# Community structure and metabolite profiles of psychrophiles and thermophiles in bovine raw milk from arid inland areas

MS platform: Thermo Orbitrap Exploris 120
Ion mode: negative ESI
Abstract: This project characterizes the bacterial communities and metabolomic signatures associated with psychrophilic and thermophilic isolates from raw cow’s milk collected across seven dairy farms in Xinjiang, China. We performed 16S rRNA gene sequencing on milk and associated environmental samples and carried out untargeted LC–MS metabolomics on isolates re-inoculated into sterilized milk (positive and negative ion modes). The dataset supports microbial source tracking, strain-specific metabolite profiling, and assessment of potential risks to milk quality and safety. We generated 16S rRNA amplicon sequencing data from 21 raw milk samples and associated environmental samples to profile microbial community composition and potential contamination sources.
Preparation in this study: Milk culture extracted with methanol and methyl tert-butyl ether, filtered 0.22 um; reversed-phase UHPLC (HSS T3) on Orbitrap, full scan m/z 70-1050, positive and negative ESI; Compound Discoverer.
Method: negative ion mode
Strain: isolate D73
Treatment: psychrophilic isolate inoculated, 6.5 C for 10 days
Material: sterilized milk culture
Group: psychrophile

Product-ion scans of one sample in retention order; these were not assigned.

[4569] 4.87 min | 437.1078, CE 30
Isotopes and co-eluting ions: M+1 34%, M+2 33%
74.653	73
133.079	75
163.557	100

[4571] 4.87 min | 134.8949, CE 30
134.048	3
134.867	7
134.895	100
134.916	1
134.922	1
134.939	1
135.032	1
135.046	1

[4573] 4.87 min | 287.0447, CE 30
130.168	10
154.948	100
263.232	11

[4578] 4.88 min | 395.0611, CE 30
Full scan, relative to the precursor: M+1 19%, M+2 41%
112.620	83
116.928	100
132.424	70
356.285	81

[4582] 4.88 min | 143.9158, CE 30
99.926	100
128.105	7
143.916	27

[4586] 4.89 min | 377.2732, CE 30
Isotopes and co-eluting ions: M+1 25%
116.929	100
149.976	10
332.852	14
358.847	25
359.849	12

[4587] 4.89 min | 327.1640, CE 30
56.082	12
78.037	14
79.869	13
327.164	100

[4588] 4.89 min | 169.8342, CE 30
54.067	12
125.025	100
132.868	19
134.866	50
169.834	13

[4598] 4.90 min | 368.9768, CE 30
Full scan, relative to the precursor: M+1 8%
91.897	8
118.993	13
168.990	100
218.987	14

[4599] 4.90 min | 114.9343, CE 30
71.014	4
114.934	100

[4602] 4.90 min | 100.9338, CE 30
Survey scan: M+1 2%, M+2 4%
44.062	2
57.035	2
59.014	4
73.030	8
100.934	100

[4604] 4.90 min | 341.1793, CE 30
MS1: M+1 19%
116.929	12
119.130	9
159.144	9
341.180	100

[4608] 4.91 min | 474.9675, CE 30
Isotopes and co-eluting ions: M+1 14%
59.961	84
88.041	74
139.029	74
159.159	80
286.350	100

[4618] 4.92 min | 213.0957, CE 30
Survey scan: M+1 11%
84.976	27
99.883	12
127.114	14
165.844	14
177.904	19
213.096	100

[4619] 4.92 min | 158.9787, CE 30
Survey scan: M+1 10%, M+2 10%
44.558	21
46.758	23
130.984	100
138.127	26
144.441	24

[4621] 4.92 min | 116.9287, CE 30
73.030	1
99.926	2
116.929	100

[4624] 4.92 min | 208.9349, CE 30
62.105	91
71.557	97
73.254	89
76.505	92
79.772	92
106.983	100

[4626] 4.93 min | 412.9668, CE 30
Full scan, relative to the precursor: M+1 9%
64.012	9
100.934	9
116.929	13
168.990	100
193.050	8
218.988	18
224.979	7
323.312	8

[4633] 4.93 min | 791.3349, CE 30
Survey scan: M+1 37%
85.030	88
87.875	26
103.040	100
129.239	24

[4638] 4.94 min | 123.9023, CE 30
43.652	6
45.172	7
54.390	6
57.563	7
94.030	9
96.232	6
105.240	6
123.902	100

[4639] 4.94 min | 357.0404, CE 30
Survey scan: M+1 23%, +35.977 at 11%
68.273	6
69.324	4
357.042	100

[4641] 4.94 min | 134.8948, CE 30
134.048	3
134.867	7
134.895	100
134.922	1
134.939	1
135.031	1
135.046	1

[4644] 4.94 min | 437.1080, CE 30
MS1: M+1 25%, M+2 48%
73.319	100
86.183	90
138.165	83
170.723	95

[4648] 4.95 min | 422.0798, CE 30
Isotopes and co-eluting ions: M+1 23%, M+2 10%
61.989	100
72.395	53
73.256	50
150.905	43
159.478	48
168.766	43
229.301	46
242.559	51
332.323	45

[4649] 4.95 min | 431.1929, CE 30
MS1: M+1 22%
116.929	51
178.911	50
197.904	26
243.918	26
422.095	29
431.195	100

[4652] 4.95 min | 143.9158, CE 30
99.926	100
100.934	14
143.916	36

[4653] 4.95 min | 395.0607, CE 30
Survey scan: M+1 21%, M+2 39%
53.072	48
77.988	59
116.928	100
149.032	54
392.192	50

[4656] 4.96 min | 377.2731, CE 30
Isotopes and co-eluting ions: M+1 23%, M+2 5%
116.929	100
131.966	9
332.853	10
335.715	9
358.849	16

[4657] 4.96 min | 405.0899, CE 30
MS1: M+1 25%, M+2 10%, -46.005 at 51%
221.639	50
226.987	96
269.033	100

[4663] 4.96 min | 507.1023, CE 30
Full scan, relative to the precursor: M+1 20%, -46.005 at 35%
84.065	48
133.974	45
253.249	45
299.946	45
307.038	70
339.298	58
347.052	55
367.056	78
461.099	100

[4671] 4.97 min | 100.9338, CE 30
57.035	1
59.014	3
73.030	9
100.934	100

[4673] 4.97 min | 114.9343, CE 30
59.014	4
71.014	4
114.934	100

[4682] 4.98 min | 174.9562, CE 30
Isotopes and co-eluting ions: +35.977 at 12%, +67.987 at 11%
44.998	28
112.049	12
118.967	12
130.060	12
146.962	100

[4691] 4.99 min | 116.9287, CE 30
73.030	1
99.926	2
116.929	100

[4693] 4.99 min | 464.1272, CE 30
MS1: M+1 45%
61.989	100
151.182	33
368.092	32
412.218	28

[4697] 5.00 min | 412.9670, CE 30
55.717	86
58.264	79
66.676	100
85.038	83
102.176	80
122.746	77
151.467	91
173.602	83
214.616	86
332.949	95

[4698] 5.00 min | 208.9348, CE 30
56.749	94
60.297	94
79.191	91
93.249	100
93.957	84
119.046	90

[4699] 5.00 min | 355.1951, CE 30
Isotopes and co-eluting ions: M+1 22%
115.678	17
355.196	100

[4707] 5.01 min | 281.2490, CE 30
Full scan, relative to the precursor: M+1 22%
201.870	7
281.249	100

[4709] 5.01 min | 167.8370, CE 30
43.154	26
132.869	100
150.605	26

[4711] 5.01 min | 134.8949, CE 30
134.047	3
134.867	8
134.895	100
134.922	1
135.032	1
135.046	1

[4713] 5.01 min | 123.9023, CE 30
51.329	5
72.710	6
123.902	100

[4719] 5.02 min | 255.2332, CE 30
69.282	14
71.499	15
89.769	18
95.687	15
255.232	100

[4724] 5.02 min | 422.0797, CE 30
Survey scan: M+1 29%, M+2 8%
60.356	34
61.289	32
61.988	100
66.239	32
118.456	31
142.767	27
315.265	30

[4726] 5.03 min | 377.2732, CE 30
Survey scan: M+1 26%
116.929	100
321.090	12
358.848	27

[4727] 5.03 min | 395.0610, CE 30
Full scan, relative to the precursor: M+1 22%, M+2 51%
116.929	94
123.916	82
124.917	100
148.438	88

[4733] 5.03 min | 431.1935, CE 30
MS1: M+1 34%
116.930	24
137.018	17
178.911	23
415.506	18
427.906	16
431.194	100

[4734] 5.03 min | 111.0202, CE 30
41.999	34
85.005	17
111.020	100

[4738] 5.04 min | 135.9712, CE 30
80.966	13
135.971	100

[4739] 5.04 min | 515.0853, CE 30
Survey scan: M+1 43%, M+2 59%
64.196	20
68.777	17
76.422	18
76.669	20
80.302	19
87.840	17
196.715	18
257.284	21
275.540	18
347.011	100

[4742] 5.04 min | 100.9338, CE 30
57.035	1
59.014	2
73.030	6
100.934	100

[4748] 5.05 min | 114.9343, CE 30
71.050	4
108.853	3
114.934	100

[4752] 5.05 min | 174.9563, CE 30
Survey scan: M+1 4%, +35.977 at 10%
44.998	16
58.018	7
118.966	10
130.060	10
146.962	100

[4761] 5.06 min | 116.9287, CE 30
73.030	1
99.926	2
116.929	100

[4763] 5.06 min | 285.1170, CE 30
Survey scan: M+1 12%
54.976	3
58.906	3
91.003	3
149.042	3
228.030	3
275.108	3
285.117	100

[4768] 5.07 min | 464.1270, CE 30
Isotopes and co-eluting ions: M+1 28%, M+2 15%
61.989	100
94.926	30
234.187	33
242.284	29
317.169	33

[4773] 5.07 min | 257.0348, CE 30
59.046	16
79.958	100
116.929	30

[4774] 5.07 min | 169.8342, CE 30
70.969	13
125.025	100
132.868	23
134.866	85
159.873	12
169.835	29

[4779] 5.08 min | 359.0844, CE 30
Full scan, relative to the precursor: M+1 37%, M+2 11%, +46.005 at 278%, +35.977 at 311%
72.906	15
136.052	12
208.977	12
226.988	100
269.034	88

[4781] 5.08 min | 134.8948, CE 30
134.047	2
134.867	8
134.895	100
134.916	1
134.922	1
134.939	1
135.031	1
135.046	1
